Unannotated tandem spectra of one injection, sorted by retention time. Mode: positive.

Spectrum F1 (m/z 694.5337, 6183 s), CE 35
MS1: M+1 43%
351.333 | 20
352.355 | 5
369.272 | 6
491.365 | 7
492.462 | 6
505.353 | 53
506.465 | 32
527.550 | 7
545.391 | 30
546.510 | 25
563.252 | 4
609.484 | 9
610.504 | 7
627.497 | 100
628.499 | 100
645.365 | 54
646.410 | 43
663.303 | 58
664.277 | 62
676.555 | 6
677.433 | 8

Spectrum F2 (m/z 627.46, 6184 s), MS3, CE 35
211.413 | 14
218.824 | 12
241.246 | 22
243.057 | 11
259.433 | 12
275.493 | 11
277.292 | 82
295.244 | 50
331.079 | 15
351.272 | 40
399.306 | 19
419.601 | 16
493.859 | 14
501.502 | 13
511.364 | 15
513.331 | 34
517.509 | 13
527.539 | 54
535.722 | 21
553.404 | 16
571.336 | 21
609.561 | 100

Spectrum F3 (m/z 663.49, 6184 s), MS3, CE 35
220.948 | 4
369.503 | 5
491.415 | 25
495.351 | 11
505.362 | 23
543.457 | 5
551.400 | 21
607.305 | 100

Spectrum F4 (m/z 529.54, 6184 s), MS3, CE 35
173.152 | 6
267.276 | 9
271.464 | 7
293.449 | 13
309.355 | 19
321.410 | 7
329.539 | 7
335.441 | 10
339.443 | 5
349.407 | 9
365.290 | 7
403.286 | 6
419.559 | 26
425.684 | 5
437.565 | 100
439.406 | 6
445.492 | 9
455.405 | 37
459.665 | 5
473.302 | 19
493.601 | 9
511.527 | 50

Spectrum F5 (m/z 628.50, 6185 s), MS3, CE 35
271.137 | 10
273.333 | 10
277.369 | 52
277.980 | 13
325.416 | 33
329.528 | 12
335.409 | 16
351.309 | 14
396.425 | 12
404.558 | 11
413.367 | 10
424.462 | 25
437.240 | 17
496.467 | 12
502.354 | 10
504.492 | 25
511.253 | 10
514.299 | 28
518.067 | 22
528.307 | 18
554.601 | 32
610.535 | 100

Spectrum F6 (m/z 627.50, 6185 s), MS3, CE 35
215.210 | 17
229.355 | 16
273.055 | 14
277.264 | 100
281.312 | 14
293.409 | 15
311.290 | 18
317.252 | 13
351.216 | 15
381.418 | 11
423.510 | 40
455.150 | 10
471.331 | 11
492.780 | 23
499.432 | 14
501.527 | 17
513.256 | 14
517.762 | 12
525.192 | 15
527.509 | 24
529.644 | 16
609.432 | 90

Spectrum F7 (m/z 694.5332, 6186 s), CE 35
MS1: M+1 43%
351.293 | 7
505.344 | 47
527.459 | 5
545.486 | 43
609.510 | 12
626.809 | 10
627.581 | 100
641.459 | 4
644.381 | 6
645.523 | 37
659.547 | 8
663.272 | 52
676.526 | 5

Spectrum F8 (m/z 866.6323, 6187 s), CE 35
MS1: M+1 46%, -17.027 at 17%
505.340 | 82
521.533 | 20
527.529 | 19
545.372 | 41
593.239 | 14
609.250 | 14
627.565 | 37
657.688 | 19
675.659 | 18
677.346 | 24
681.731 | 20
695.503 | 13
699.088 | 17
699.710 | 39
717.415 | 66
780.906 | 20
781.597 | 37
798.845 | 30
799.612 | 100
816.550 | 14
817.417 | 28
831.261 | 31

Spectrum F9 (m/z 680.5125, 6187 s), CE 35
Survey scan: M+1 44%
317.317 | 7
331.283 | 18
367.398 | 27
373.191 | 11
423.368 | 47
505.361 | 8
545.353 | 12
547.403 | 7
565.499 | 8
595.469 | 7
599.398 | 9
608.452 | 11
612.883 | 10
613.633 | 10
627.509 | 25
630.493 | 11
631.628 | 24
645.140 | 33
648.343 | 8
649.296 | 25
662.431 | 43
663.267 | 100

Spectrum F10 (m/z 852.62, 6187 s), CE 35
369.379 | 24
491.224 | 31
508.579 | 26
521.374 | 40
527.359 | 33
529.563 | 21
539.421 | 35
543.499 | 60
559.389 | 21
577.638 | 25
645.609 | 28
679.628 | 22
680.939 | 28
681.695 | 35
703.342 | 23
755.081 | 26
767.552 | 45
784.605 | 50
785.579 | 100
833.604 | 29
834.540 | 37
835.799 | 24

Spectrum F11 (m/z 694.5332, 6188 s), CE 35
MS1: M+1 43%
351.323 | 16
491.379 | 4
492.404 | 5
505.332 | 43
506.384 | 35
527.551 | 7
528.526 | 4
545.460 | 43
546.433 | 30
609.521 | 8
610.572 | 8
627.469 | 81
628.495 | 100
645.402 | 32
646.440 | 24
660.483 | 8
663.294 | 37
664.344 | 44
676.495 | 4
677.609 | 8

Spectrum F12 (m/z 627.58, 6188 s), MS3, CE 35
229.188 | 10
237.310 | 12
259.160 | 10
275.091 | 8
277.334 | 86
293.274 | 8
295.170 | 21
383.405 | 7
417.569 | 7
449.464 | 14
455.553 | 12
493.664 | 12
511.459 | 13
513.572 | 17
517.516 | 13
527.442 | 38
529.490 | 16
535.393 | 11
541.558 | 8
553.591 | 14
571.451 | 13
609.571 | 100

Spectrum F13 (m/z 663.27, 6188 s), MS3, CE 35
369.379 | 5
491.383 | 17
495.382 | 8
505.447 | 21
551.268 | 90
607.399 | 100

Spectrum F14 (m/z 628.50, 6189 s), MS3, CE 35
277.184 | 28
278.216 | 16
293.295 | 10
312.247 | 10
313.240 | 9
326.299 | 12
355.282 | 8
390.679 | 12
411.823 | 14
424.612 | 8
438.599 | 10
441.828 | 14
488.602 | 11
490.761 | 14
512.173 | 13
514.605 | 17
519.765 | 10
528.428 | 16
536.434 | 33
555.003 | 12
572.446 | 21
610.511 | 100

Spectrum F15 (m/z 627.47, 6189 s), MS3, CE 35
241.376 | 100
255.344 | 79
277.290 | 65
293.213 | 43
295.158 | 46
340.547 | 16
365.446 | 69
381.238 | 23
383.543 | 57
513.735 | 22
527.372 | 25
535.591 | 47

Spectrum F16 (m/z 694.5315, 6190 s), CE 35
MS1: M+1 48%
351.320 | 9
505.471 | 38
527.356 | 7
545.399 | 62
609.611 | 9
627.439 | 100
644.839 | 12
645.559 | 31
659.436 | 7
663.356 | 41

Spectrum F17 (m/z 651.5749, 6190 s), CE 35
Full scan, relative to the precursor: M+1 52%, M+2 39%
351.244 | 12
369.356 | 34
577.665 | 100
594.734 | 7
595.391 | 30
620.282 | 4
633.380 | 10

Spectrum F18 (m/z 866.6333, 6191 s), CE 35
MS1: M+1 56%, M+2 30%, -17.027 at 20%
503.482 | 16
505.416 | 64
521.215 | 11
527.406 | 13
545.420 | 24
593.433 | 13
613.591 | 9
657.454 | 22
675.431 | 27
677.182 | 28
681.619 | 11
683.878 | 15
685.471 | 15
693.398 | 12
699.525 | 58
713.257 | 13
717.726 | 27
781.603 | 39
795.487 | 13
799.498 | 100
831.699 | 22
849.587 | 15

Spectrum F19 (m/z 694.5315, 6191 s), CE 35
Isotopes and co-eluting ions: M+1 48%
351.310 | 16
352.274 | 5
491.499 | 7
505.391 | 34
506.474 | 24
527.483 | 4
545.398 | 81
546.472 | 53
609.423 | 5
610.510 | 5
627.454 | 69
628.483 | 100
645.386 | 28
646.388 | 31
660.458 | 4
663.301 | 24
664.378 | 40
677.496 | 5
678.671 | 5

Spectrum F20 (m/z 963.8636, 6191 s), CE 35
373.235 | 5
429.266 | 6
624.962 | 7
625.604 | 100
643.050 | 24
665.971 | 5
889.876 | 13

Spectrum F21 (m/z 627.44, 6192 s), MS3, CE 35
178.969 | 9
241.356 | 10
277.274 | 100
293.139 | 11
295.206 | 19
331.275 | 10
333.400 | 8
351.116 | 28
363.391 | 9
383.565 | 8
455.353 | 8
487.425 | 9
499.466 | 8
511.519 | 16
513.515 | 14
517.525 | 7
527.459 | 31
529.555 | 9
543.468 | 9
553.505 | 18
599.477 | 13
609.623 | 70

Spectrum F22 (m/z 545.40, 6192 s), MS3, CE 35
179.026 | 56
195.076 | 4
233.245 | 5
241.270 | 7
275.282 | 4
277.265 | 100
287.187 | 5
295.261 | 22
351.337 | 10
431.269 | 7
463.789 | 4
471.277 | 8
501.595 | 5
527.501 | 18

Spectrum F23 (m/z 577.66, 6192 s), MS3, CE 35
247.076 | 5
307.196 | 15
313.312 | 8
325.262 | 100
343.071 | 9
389.778 | 6
423.801 | 9
451.615 | 4
549.665 | 8
561.754 | 23

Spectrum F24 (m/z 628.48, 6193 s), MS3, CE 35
179.141 | 11
180.254 | 21
211.052 | 17
215.424 | 25
248.155 | 24
272.246 | 13
277.162 | 83
278.449 | 38
295.409 | 12
350.390 | 10
352.009 | 13
381.638 | 22
384.521 | 11
420.534 | 12
500.636 | 10
512.539 | 22
514.462 | 28
517.624 | 12
536.659 | 16
544.633 | 18
609.981 | 94
610.618 | 100

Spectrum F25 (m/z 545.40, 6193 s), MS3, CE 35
161.235 | 6
179.262 | 21
241.335 | 4
247.323 | 5
277.245 | 100
295.153 | 22
301.378 | 5
431.365 | 6
471.561 | 5
527.408 | 26

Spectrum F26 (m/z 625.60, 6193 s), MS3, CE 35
373.313 | 100
390.980 | 20
414.043 | 8

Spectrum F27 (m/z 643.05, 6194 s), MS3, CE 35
416.119 | 100
621.087 | 75

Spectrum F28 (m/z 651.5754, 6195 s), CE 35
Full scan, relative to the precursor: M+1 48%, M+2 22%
311.277 | 9
351.385 | 9
369.284 | 33
577.634 | 100
595.224 | 39
633.141 | 5

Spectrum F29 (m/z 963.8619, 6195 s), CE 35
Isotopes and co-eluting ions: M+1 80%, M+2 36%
373.308 | 6
429.224 | 5
625.534 | 100
642.431 | 7
643.111 | 16
889.854 | 14

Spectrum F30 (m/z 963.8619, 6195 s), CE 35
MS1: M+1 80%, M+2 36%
373.234 | 6
429.338 | 8
625.509 | 100
626.521 | 29
643.017 | 22
644.114 | 5
889.872 | 14
891.017 | 5

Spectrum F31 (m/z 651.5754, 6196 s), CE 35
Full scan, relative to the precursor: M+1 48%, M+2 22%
265.250 | 4
311.232 | 7
351.206 | 15
352.254 | 5
369.227 | 44
370.337 | 8
577.570 | 100
578.680 | 37
595.228 | 32
596.291 | 10

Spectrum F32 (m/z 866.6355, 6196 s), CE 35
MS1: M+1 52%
505.358 | 100
527.360 | 23
529.368 | 19
541.249 | 26
545.560 | 53
609.417 | 28
627.504 | 24
639.490 | 18
657.629 | 39
675.432 | 39
677.191 | 20
681.577 | 22
699.415 | 89
716.821 | 32
717.524 | 44
781.615 | 70
798.993 | 42
799.665 | 83
813.622 | 46
817.344 | 50
831.525 | 38
848.616 | 18

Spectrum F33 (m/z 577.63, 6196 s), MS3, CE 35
325.313 | 100
343.094 | 6
437.518 | 6
561.727 | 9
562.472 | 5

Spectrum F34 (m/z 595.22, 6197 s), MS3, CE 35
306.952 | 32
329.477 | 21
574.828 | 18
577.805 | 100

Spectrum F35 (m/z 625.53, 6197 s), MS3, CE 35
373.234 | 100
391.001 | 17
414.214 | 9

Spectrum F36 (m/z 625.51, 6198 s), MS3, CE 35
373.304 | 100
391.111 | 27
414.183 | 8

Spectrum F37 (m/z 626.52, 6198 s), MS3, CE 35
373.242 | 100
374.345 | 30
390.988 | 29
414.032 | 11

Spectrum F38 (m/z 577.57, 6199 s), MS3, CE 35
295.221 | 8
309.317 | 9
325.364 | 100
342.891 | 7
437.411 | 4
561.707 | 12

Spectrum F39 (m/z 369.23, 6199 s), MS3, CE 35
116.996 | 15
159.022 | 16
229.289 | 41
285.499 | 15
333.407 | 100
341.486 | 46
351.452 | 80

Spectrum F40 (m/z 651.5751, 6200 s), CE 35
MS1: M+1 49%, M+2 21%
265.291 | 6
311.094 | 8
351.185 | 8
369.303 | 27
577.588 | 100
595.249 | 30
633.408 | 6

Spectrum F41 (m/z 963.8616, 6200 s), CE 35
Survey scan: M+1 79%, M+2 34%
373.310 | 7
429.309 | 5
625.552 | 100
643.020 | 19
889.964 | 11

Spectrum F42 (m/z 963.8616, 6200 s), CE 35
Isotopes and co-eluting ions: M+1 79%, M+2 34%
373.259 | 7
429.336 | 8
625.540 | 100
626.515 | 43
642.765 | 16
643.421 | 9
644.057 | 10
889.903 | 10
890.883 | 7

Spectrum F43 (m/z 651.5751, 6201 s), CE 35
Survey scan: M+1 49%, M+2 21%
265.186 | 7
311.216 | 12
312.257 | 5
351.237 | 18
352.307 | 4
369.242 | 54
370.208 | 12
577.568 | 100
578.595 | 67
585.381 | 5
595.282 | 45
596.340 | 17
616.945 | 4
620.954 | 4
633.550 | 4
634.506 | 5

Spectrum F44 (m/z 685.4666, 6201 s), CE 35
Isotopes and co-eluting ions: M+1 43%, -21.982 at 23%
317.292 | 49
319.351 | 4
333.309 | 18
335.324 | 57
373.284 | 52
375.342 | 4
389.264 | 10
391.244 | 81
545.545 | 12
559.504 | 10
571.398 | 85
572.582 | 10
585.448 | 100
586.596 | 14
599.367 | 5
601.383 | 9
617.397 | 5
635.466 | 9
649.344 | 17
667.611 | 17
668.680 | 4

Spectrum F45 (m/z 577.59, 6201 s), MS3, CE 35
307.411 | 4
309.304 | 5
325.355 | 100
342.518 | 6
343.483 | 7
549.642 | 4
561.562 | 22

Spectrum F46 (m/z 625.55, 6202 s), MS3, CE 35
355.236 | 12
373.152 | 100
373.800 | 5
390.944 | 20
414.523 | 5

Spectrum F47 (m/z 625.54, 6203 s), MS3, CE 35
355.120 | 5
371.309 | 9
373.385 | 100
388.995 | 9
391.245 | 25

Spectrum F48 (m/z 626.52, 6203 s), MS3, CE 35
371.595 | 5
373.220 | 100
374.286 | 31
390.788 | 19
391.538 | 12
413.749 | 6

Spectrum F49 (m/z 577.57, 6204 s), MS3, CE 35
165.121 | 8
247.403 | 10
307.337 | 11
323.195 | 13
325.387 | 100
343.066 | 8
350.778 | 19
381.387 | 10
392.047 | 40
423.559 | 7
560.726 | 9
561.568 | 25

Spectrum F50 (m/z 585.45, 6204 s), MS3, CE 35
317.347 | 100
373.209 | 81
374.524 | 24
390.651 | 26
459.600 | 20
543.784 | 12

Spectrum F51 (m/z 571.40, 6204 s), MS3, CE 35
317.306 | 100
373.225 | 96

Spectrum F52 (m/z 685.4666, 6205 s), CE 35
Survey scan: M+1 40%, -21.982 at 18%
317.089 | 35
333.163 | 9
335.234 | 54
373.341 | 52
375.356 | 6
389.187 | 18
390.683 | 5
391.353 | 72
545.489 | 18
559.416 | 6
571.462 | 55
572.543 | 7
585.417 | 100
586.367 | 26
601.550 | 6
617.479 | 6
635.668 | 8
636.524 | 5
649.322 | 12
650.140 | 7
667.508 | 25
668.486 | 7

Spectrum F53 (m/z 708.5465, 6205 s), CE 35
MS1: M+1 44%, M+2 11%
351.272 | 8
505.356 | 12
527.450 | 4
545.418 | 100
609.451 | 5
627.478 | 56
645.580 | 10
659.235 | 8
663.409 | 6
677.276 | 11

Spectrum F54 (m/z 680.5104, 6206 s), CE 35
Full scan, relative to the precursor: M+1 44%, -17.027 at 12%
317.265 | 61
333.134 | 34
367.423 | 67
369.413 | 36
375.215 | 23
387.325 | 100
424.687 | 60
436.006 | 25
515.593 | 24
569.444 | 59
578.017 | 28
597.634 | 39
611.102 | 27
612.130 | 62
631.567 | 23
645.367 | 43
646.524 | 42
650.306 | 29
653.486 | 34
662.884 | 91
663.571 | 52
664.569 | 31

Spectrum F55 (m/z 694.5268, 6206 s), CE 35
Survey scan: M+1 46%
349.123 | 6
351.242 | 6
352.096 | 6
353.166 | 7
447.357 | 5
503.001 | 6
506.480 | 7
507.521 | 11
529.539 | 18
531.385 | 15
545.606 | 15
546.577 | 72
547.427 | 90
610.708 | 15
611.486 | 39
628.388 | 34
629.567 | 100
643.227 | 11
646.659 | 23
647.516 | 52
664.946 | 23
678.636 | 13

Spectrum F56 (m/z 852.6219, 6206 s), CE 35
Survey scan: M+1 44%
331.316 | 23
491.589 | 50
527.435 | 31
541.450 | 40
543.537 | 46
545.258 | 31
627.655 | 31
644.617 | 36
663.550 | 22
667.458 | 30
681.559 | 84
684.207 | 22
685.525 | 91
703.294 | 28
766.622 | 34
767.754 | 22
783.965 | 23
785.565 | 100
799.499 | 53
802.664 | 28
817.233 | 35
834.182 | 26

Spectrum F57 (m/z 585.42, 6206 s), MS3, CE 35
317.438 | 100
373.433 | 88

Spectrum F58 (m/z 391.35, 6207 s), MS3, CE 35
131.350 | 7
335.371 | 100

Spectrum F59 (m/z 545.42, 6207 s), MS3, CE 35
165.066 | 5
167.161 | 9
173.063 | 7
179.121 | 41
203.112 | 4
206.932 | 5
213.092 | 5
259.165 | 8
277.307 | 100
295.269 | 35
333.405 | 4
405.561 | 7
431.227 | 8
435.452 | 7
439.304 | 6
471.508 | 8
487.666 | 8
517.147 | 8
527.407 | 28

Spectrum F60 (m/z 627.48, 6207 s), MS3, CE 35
237.140 | 13
241.070 | 8
259.071 | 18
277.330 | 100
290.918 | 12
327.479 | 5
351.301 | 7
359.445 | 11
381.491 | 5
383.428 | 6
391.585 | 22
401.253 | 6
418.873 | 16
419.721 | 6
455.796 | 5
493.472 | 6
499.841 | 18
503.547 | 10
513.572 | 31
602.944 | 9
609.414 | 51

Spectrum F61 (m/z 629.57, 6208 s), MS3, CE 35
177.239 | 12
238.976 | 24
243.245 | 9
253.231 | 9
271.122 | 12
277.058 | 26
277.784 | 10
278.404 | 20
279.353 | 34
283.375 | 19
332.147 | 20
357.510 | 12
410.532 | 11
433.270 | 9
440.529 | 11
474.316 | 9
502.942 | 26
528.665 | 15
537.156 | 13
555.598 | 35
557.455 | 13
611.579 | 100

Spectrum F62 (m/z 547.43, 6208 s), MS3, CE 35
182.267 | 13
207.875 | 17
236.039 | 24
253.068 | 53
270.222 | 15
271.433 | 10
277.395 | 100
278.259 | 35
278.869 | 34
296.068 | 26
297.110 | 54
302.221 | 53
317.592 | 19
352.606 | 19
381.468 | 10
429.590 | 9
445.452 | 10
529.528 | 27

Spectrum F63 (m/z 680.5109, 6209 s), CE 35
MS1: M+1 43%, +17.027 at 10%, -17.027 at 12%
317.314 | 29
351.221 | 38
365.319 | 23
369.287 | 25
373.136 | 22
423.209 | 44
424.281 | 29
585.244 | 28
597.710 | 31
609.628 | 37
613.737 | 36
626.669 | 39
627.425 | 45
630.848 | 26
631.514 | 100
644.736 | 28
645.567 | 54
649.192 | 65
653.678 | 71
661.850 | 40
662.665 | 21
663.568 | 37

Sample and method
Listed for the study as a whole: food metagenome, blank sample
MS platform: LTQ-FT (Thermo Fisher Scientific)
Sample: food: Tofu; organism: food metagenome
Data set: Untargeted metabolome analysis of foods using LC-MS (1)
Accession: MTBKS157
